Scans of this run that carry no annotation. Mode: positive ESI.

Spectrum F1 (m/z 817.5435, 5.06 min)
|idx|Product m/z|I|
|:-:|:-:|:-:|
|1|163.1113|6|
|2|179.1063|12|
|3|219.1734|29|
|4|308.1242|2|
|5|364.1858|5|
|6|470.2267|12|
|7|526.2894|12|
|8|576.2682|4|
|9|582.3494|7|
|10|632.3321|14|
|11|688.3917|49|
|12|744.4538|21|
|13|800.5188|20|
|14|817.5433|100|

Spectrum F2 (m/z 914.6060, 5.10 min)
|idx|Product m/z|I|
|:-:|:-:|:-:|
|1|133.0867|4|
|2|309.2777|32|
|3|310.2800|13|
|4|313.2740|3|
|5|358.1610|3|
|6|476.3138|2|
|7|600.4319|13|
|8|601.4277|9|
|9|601.4504|10|
|10|602.4351|9|
|11|897.7281|8|
|12|908.9239|20|
|13|909.2570|6|
|14|914.6035|100|

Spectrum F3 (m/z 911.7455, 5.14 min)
|idx|Product m/z|I|
|:-:|:-:|:-:|
|1|117.0911|3|
|2|175.1330|6|
|3|233.1741|6|
|4|291.2142|4|
|5|349.2599|4|
|6|407.2981|3|
|7|599.4339|99|
|8|894.7214|36|
|9|911.7465|100|

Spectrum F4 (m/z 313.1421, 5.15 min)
|idx|Product m/z|I|
|:-:|:-:|:-:|
|1|88.1114|3|
|2|91.0558|86|
|3|121.0285|3|
|4|149.0226|100|
|5|205.0883|25|
|6|252.9038|2|
|7|253.0385|4|

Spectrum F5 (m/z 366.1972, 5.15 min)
|idx|Product m/z|I|
|:-:|:-:|:-:|
|1|88.1121|44|
|2|201.0423|5|
|3|201.0542|3|
|4|223.1048|7|
|5|279.0924|100|
|6|284.3036|3|
|7|306.1650|2|
|8|324.1919|2|
|9|331.2618|4|
|10|348.2568|5|
|11|349.2927|7|
|12|349.3375|5|

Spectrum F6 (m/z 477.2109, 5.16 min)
|idx|Product m/z|I|
|:-:|:-:|:-:|
|1|86.0985|11|
|2|215.1402|18|
|3|223.0546|10|
|4|243.1736|8|
|5|271.2036|12|
|6|279.1142|34|
|7|305.0345|11|
|8|335.1780|54|
|9|343.1068|8|
|10|361.0912|32|
|11|361.1067|14|
|12|417.1552|100|
|13|435.1806|6|
|14|477.2122|13|

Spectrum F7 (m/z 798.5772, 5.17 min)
|idx|Product m/z|I|
|:-:|:-:|:-:|
|1|113.1338|5|
|2|149.0233|29|
|3|167.0330|10|
|4|184.0725|21|
|5|261.1496|6|
|6|279.1589|13|
|7|391.2823|100|
|8|408.3143|4|
|9|739.4954|2|
|10|780.5179|7|
|11|780.5440|15|

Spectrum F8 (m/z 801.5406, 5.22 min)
|idx|Product m/z|I|
|:-:|:-:|:-:|
|1|100.1137|9|
|2|184.0744|56|
|3|219.1714|41|
|4|393.2880|9|
|5|444.2232|28|
|6|503.2923|60|
|7|617.4651|11|
|8|618.4543|37|
|9|700.4733|9|
|10|723.5563|12|
|11|739.4902|100|
|12|741.4421|25|
|13|742.4532|40|
|14|784.5038|10|

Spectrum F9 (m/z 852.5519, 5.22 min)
|idx|Product m/z|I|
|:-:|:-:|:-:|
|1|184.0720|12|
|2|575.4993|11|
|3|834.5954|2|
|4|835.5287|2|
|5|849.8343|1|
|6|852.5490|100|

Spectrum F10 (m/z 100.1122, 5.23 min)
|idx|Product m/z|I|
|:-:|:-:|:-:|
|1|53.0412|4|
|2|55.0578|100|
|3|55.0790|3|
|4|58.0702|2|
|5|83.0875|79|
|6|100.1145|88|

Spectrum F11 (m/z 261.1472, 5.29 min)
|idx|Product m/z|I|
|:-:|:-:|:-:|
|1|88.1149|25|
|2|98.9802|79|
|3|99.9792|47|
|4|140.0130|32|
|5|140.9623|24|
|6|141.0431|100|
|7|143.0586|24|
|8|157.0164|25|
|9|159.0329|34|
|10|160.0446|25|
|11|177.0745|18|
|12|200.9334|38|
|13|201.0900|28|
|14|202.0504|28|

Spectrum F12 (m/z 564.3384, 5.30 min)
|idx|Product m/z|I|
|:-:|:-:|:-:|
|1|203.1442|2|
|2|217.1502|2|
|3|217.1646|1|
|4|219.1752|48|
|5|260.1652|30|
|6|309.2823|1|
|7|337.2705|2|
|8|346.1772|50|
|9|504.0893|2|
|10|504.2339|6|
|11|529.4069|2|
|12|547.3280|4|
|13|547.3960|8|
|14|564.3422|100|

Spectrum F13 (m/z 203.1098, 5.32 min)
|idx|Product m/z|I|
|:-:|:-:|:-:|
|1|82.9997|100|
|2|101.0087|85|
|3|101.9497|12|
|4|111.0036|7|
|5|143.0193|8|
|6|143.0546|84|
|7|147.0783|2|
|8|161.0617|8|
|9|161.0997|2|
|10|161.9680|7|
|11|186.0753|9|
|12|186.1048|25|

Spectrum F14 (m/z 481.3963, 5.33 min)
|idx|Product m/z|I|
|:-:|:-:|:-:|
|1|88.1138|72|
|2|89.1152|40|
|3|90.1152|7|
|4|129.0998|5|
|5|132.1429|7|
|6|257.0002|10|
|7|361.0544|20|
|8|413.2701|7|
|9|421.1678|9|
|10|430.3751|14|
|11|446.3519|14|
|12|446.3765|25|
|13|464.3778|90|
|14|481.3903|100|

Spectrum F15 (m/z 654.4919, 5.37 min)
|idx|Product m/z|I|
|:-:|:-:|:-:|
|1|119.0860|21|
|2|120.0869|7|
|3|413.2715|4|
|4|461.4332|100|
|5|485.4329|5|
|6|503.4338|2|
|7|525.1714|3|
|8|526.4445|4|
|9|581.2427|9|
|10|601.4474|19|
|11|637.3023|23|
|12|637.3581|2|
|13|637.4695|3|
|14|637.4874|3|

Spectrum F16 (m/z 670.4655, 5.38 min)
|idx|Product m/z|I|
|:-:|:-:|:-:|
|1|119.0860|22|
|2|385.2946|3|
|3|519.3647|4|
|4|533.3762|4|
|5|653.4376|100|
|6|670.4634|47|

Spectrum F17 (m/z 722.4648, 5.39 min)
|idx|Product m/z|I|
|:-:|:-:|:-:|
|1|88.1168|4|
|2|101.1097|7|
|3|102.1284|100|
|4|184.0678|21|
|5|332.1707|5|
|6|607.5668|5|
|7|621.3108|12|
|8|621.3357|17|
|9|621.3629|5|
|10|622.3467|30|
|11|623.2983|5|
|12|623.3430|26|
|13|623.3675|16|

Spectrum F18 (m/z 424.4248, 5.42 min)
|idx|Product m/z|I|
|:-:|:-:|:-:|
|1|59.0628|30|
|2|88.1146|5|
|3|89.0611|16|
|4|133.0864|19|
|5|195.1223|13|
|6|239.1471|100|
|7|250.2563|6|
|8|324.3211|5|
|9|325.2864|10|
|10|355.2478|19|
|11|364.2555|25|
|12|407.3313|58|
|13|407.3724|8|
|14|424.4241|24|

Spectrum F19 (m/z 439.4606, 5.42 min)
|idx|Product m/z|I|
|:-:|:-:|:-:|
|1|59.0608|2|
|2|83.0899|3|
|3|88.1132|100|
|4|109.1017|9|
|5|239.1459|2|
|6|240.1559|3|
|7|352.2052|10|
|8|352.3571|35|
|9|367.1894|3|
|10|394.3015|3|
|11|409.2527|3|
|12|421.3690|11|
|13|421.4110|7|
|14|439.4594|72|

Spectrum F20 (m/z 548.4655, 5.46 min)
|idx|Product m/z|I|
|:-:|:-:|:-:|
|1|60.0827|3|
|2|100.1135|20|
|3|102.1290|68|
|4|273.1585|4|
|5|313.2365|3|
|6|317.1071|3|
|7|429.3746|11|
|8|468.4076|3|
|9|475.4175|3|
|10|513.3463|10|
|11|531.2620|11|
|12|531.3666|3|
|13|531.4843|5|
|14|548.4726|100|

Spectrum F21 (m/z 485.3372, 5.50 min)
|idx|Product m/z|I|
|:-:|:-:|:-:|
|1|59.0635|16|
|2|172.9807|1|
|3|173.0527|1|
|4|216.9703|3|
|5|230.2432|1|
|6|467.3521|4|
|7|485.3314|100|

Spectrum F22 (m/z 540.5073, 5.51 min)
|idx|Product m/z|I|
|:-:|:-:|:-:|
|1|57.0740|2|
|2|59.0586|7|
|3|59.0680|7|
|4|88.1135|16|
|5|98.0983|24|
|6|100.1135|12|
|7|113.0659|3|
|8|327.1945|11|
|9|505.4740|48|
|10|540.5045|100|

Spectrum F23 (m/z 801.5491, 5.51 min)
|idx|Product m/z|I|
|:-:|:-:|:-:|
|1|203.1427|3|
|2|219.1742|100|
|3|728.4626|3|
|4|784.5211|19|
|5|801.5467|97|

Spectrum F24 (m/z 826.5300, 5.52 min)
|idx|Product m/z|I|
|:-:|:-:|:-:|
|1|184.0729|5|
|2|391.2850|1|
|3|436.3381|2|
|4|621.4736|2|
|5|643.4669|11|
|6|741.5579|1|
|7|767.4572|10|
|8|808.5789|19|
|9|826.5290|100|

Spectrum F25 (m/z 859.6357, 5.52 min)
|idx|Product m/z|I|
|:-:|:-:|:-:|
|1|219.1745|2|
|2|283.0169|3|
|3|413.2638|100|
|4|469.3281|59|
|5|599.4971|6|
|6|625.5258|4|
|7|777.4961|3|
|8|777.5074|3|
|9|799.4988|3|

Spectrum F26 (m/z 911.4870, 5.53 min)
|idx|Product m/z|I|
|:-:|:-:|:-:|
|1|643.4683|6|
|2|651.5717|2|
|3|767.4313|2|
|4|767.4606|3|
|5|826.5022|9|
|6|826.5357|17|
|7|858.4750|5|
|8|911.4969|100|

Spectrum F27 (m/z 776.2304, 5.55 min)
|idx|Product m/z|I|
|:-:|:-:|:-:|
|1|266.9996|9|
|2|281.0502|17|
|3|297.0826|8|
|4|341.0172|13|
|5|355.0701|32|
|6|371.0967|39|
|7|429.0844|24|
|8|445.1120|7|
|9|503.1082|12|
|10|571.4662|10|
|11|593.4500|61|
|12|717.4407|97|
|13|741.1893|11|
|14|776.2254|100|

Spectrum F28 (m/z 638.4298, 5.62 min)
|idx|Product m/z|I|
|:-:|:-:|:-:|
|1|88.1133|24|
|2|223.0523|1|
|3|279.1136|1|
|4|335.1753|2|
|5|453.1139|2|
|6|509.1821|8|
|7|565.2467|7|
|8|621.3057|41|
|9|638.4308|100|

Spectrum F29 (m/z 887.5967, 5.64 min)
|idx|Product m/z|I|
|:-:|:-:|:-:|
|1|102.1294|3|
|2|103.0872|2|
|3|104.0696|2|
|4|341.3092|2|
|5|619.4828|2|
|6|627.5294|33|
|7|743.4592|2|
|8|786.6034|2|
|9|800.6018|1|
|10|802.5292|7|
|11|806.5099|1|
|12|846.4306|1|
|13|870.4448|2|
|14|887.6095|100|

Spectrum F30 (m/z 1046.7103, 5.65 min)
|idx|Product m/z|I|
|:-:|:-:|:-:|
|1|309.2774|13|
|2|459.2759|1|
|3|696.5211|1|
|4|768.3070|4|
|5|768.3325|1|
|6|806.5062|15|
|7|876.5430|2|
|8|986.4433|1|
|9|986.4922|3|
|10|1029.4546|1|
|11|1038.1967|5|
|12|1042.4242|1|
|13|1043.3813|2|
|14|1046.7136|100|

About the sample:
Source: Rattus norvegicus
Treatment: untrained control
Time: 126 week of age
Strain: high capacity runner (HCR)
Material: plasma
Sex: Male
Method: RP LC-QTOF
Data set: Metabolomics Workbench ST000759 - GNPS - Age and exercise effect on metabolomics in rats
